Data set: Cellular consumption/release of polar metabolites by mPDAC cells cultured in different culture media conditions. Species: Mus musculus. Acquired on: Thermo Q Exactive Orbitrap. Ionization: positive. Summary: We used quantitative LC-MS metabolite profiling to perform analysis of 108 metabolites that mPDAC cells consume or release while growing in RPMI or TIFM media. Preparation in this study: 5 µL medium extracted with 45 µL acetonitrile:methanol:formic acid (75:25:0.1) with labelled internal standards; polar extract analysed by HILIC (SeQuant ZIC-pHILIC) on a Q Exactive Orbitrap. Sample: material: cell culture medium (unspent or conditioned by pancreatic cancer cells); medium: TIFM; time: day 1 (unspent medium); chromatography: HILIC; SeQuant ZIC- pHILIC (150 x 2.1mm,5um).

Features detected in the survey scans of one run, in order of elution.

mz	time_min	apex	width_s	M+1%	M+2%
783.573	1.82	6.0e5	15	-	-
854.740	1.82	5.8e5	17	-	-
72.814	1.82	5.7e5	15	-	-
855.752	1.82	5.2e5	13	-	-
76.395	1.82	5.1e5	30	-	-
942.635	1.82	4.9e5	4	-	-
806.664	1.82	4.4e5	12	-	-
371.102	1.82	4.4e5	7	-	-
91.969	1.82	3.4e5	7	-	-
90.412	1.82	3.0e5	12	-	-
458.421	1.84	1.0e6	12	-	-
828.669	1.84	8.8e5	16	-	-
638.028	1.84	8.4e5	17	-	-
858.770	1.84	8.3e5	15	-	-
612.163	1.84	8.3e5	8	-	-
674.684	1.84	7.8e5	15	-	-
82.514	1.84	7.7e5	19	-	-
804.679	1.84	6.5e5	8	-	-
629.196	1.84	6.3e5	11	-	-
792.755	1.84	6.1e5	20	-	-
70.925	1.84	6.0e5	13	-	-
646.662	1.84	5.8e5	8	-	-
149.024	1.84	5.5e5	24	-	-
560.417	1.84	5.2e5	7	-	-
648.466	1.84	4.7e5	16	-	-
676.700	1.84	4.4e5	11	-	-
767.654	1.84	4.3e5	7	-	-
732.553	1.84	4.0e5	7	-	-
335.039	1.84	3.7e5	7	-	-
223.064	1.84	3.6e5	7	-	-
75.719	1.84	3.6e5	8	-	-
341.049	1.84	3.5e5	5	-	-
216.328	1.84	3.3e5	30	-	-
159.506	1.86	1.0e6	16	-	-
91.855	1.86	8.8e5	17	-	-
832.764	1.86	5.9e5	17	-	-
776.232	1.86	5.1e5	9	-	-
806.570	1.86	4.8e5	19	-	-
458.323	1.86	4.8e5	15	-	-
86.626	1.86	4.4e5	8	-	-
82.626	1.86	4.4e5	14	-	-
91.297	1.86	4.3e5	17	-	-
92.079	1.86	4.3e5	17	-	-
551.503	1.86	4.3e5	22	-	-
469.810	1.86	4.3e5	20	-	-
421.286	1.86	4.0e5	14	-	-
232.649	1.86	3.7e5	23	-	-
92.482	1.86	3.6e5	21	-	-
191.674	1.86	3.6e5	8	-	-
87.298	1.86	3.6e5	13	-	-
88.855	1.86	3.5e5	9	-	-
670.469	1.86	3.3e5	8	-	-
384.589	1.86	2.9e5	8	-	-
360.174	1.86	2.9e5	10	-	-
88.967	1.88	9.7e5	10	-	-
834.601	1.88	9.1e5	14	63	-
504.432	1.88	9.1e5	13	-	-
79.289	1.88	8.2e5	27	-	-
898.611	1.88	7.5e5	10	-	-
951.639	1.88	7.5e5	14	-	-
75.608	1.88	7.4e5	6	-	-
91.745	1.88	7.2e5	13	-	-
406.139	1.88	7.1e5	13	-	-
838.630	1.88	6.4e5	15	-	-
674.463	1.88	6.3e5	14	-	-
88.518	1.88	6.3e5	14	-	-
656.583	1.88	6.3e5	13	-	-
159.448	1.88	5.8e5	17	-	-
894.701	1.88	5.8e5	19	-	-
643.634	1.88	5.5e5	17	-	-
294.447	1.88	5.5e5	22	-	-
389.113	1.88	5.5e5	14	-	-
351.331	1.88	5.0e5	24	-	-
819.676	1.88	4.6e5	15	-	-
515.415	1.88	4.5e5	21	-	-
923.728	1.88	4.5e5	16	-	-
79.288	1.88	4.4e5	26	-	-
206.175	1.88	4.4e5	13	-	-
486.421	1.88	4.3e5	9	-	-
144.157	1.88	4.3e5	21	-	-
463.132	1.88	4.2e5	14	-	-
88.631	1.88	4.1e5	17	-	-
245.197	1.88	4.0e5	24	-	-
630.567	1.88	3.9e5	14	-	-
301.950	1.88	3.8e5	15	-	-
119.329	1.88	3.8e5	13	-	-
657.343	1.88	3.7e5	15	-	-
91.296	1.88	3.6e5	9	-	-
586.858	1.88	3.6e5	8	-	-
570.458	1.88	3.6e5	12	-	-
165.625	1.88	3.3e5	13	-	-
152.945	1.88	3.3e5	19	-	-
405.322	1.88	3.0e5	22	-	-
94.785	1.88	2.9e5	22	-	-
173.116	1.88	2.9e5	7	-	-
227.562	1.88	2.8e5	13	-	-
91.521	1.90	9.0e5	16	-	-
487.406	1.90	8.5e5	14	-	-
430.390	1.90	7.9e5	15	-	-
758.570	1.90	6.7e5	13	53	-
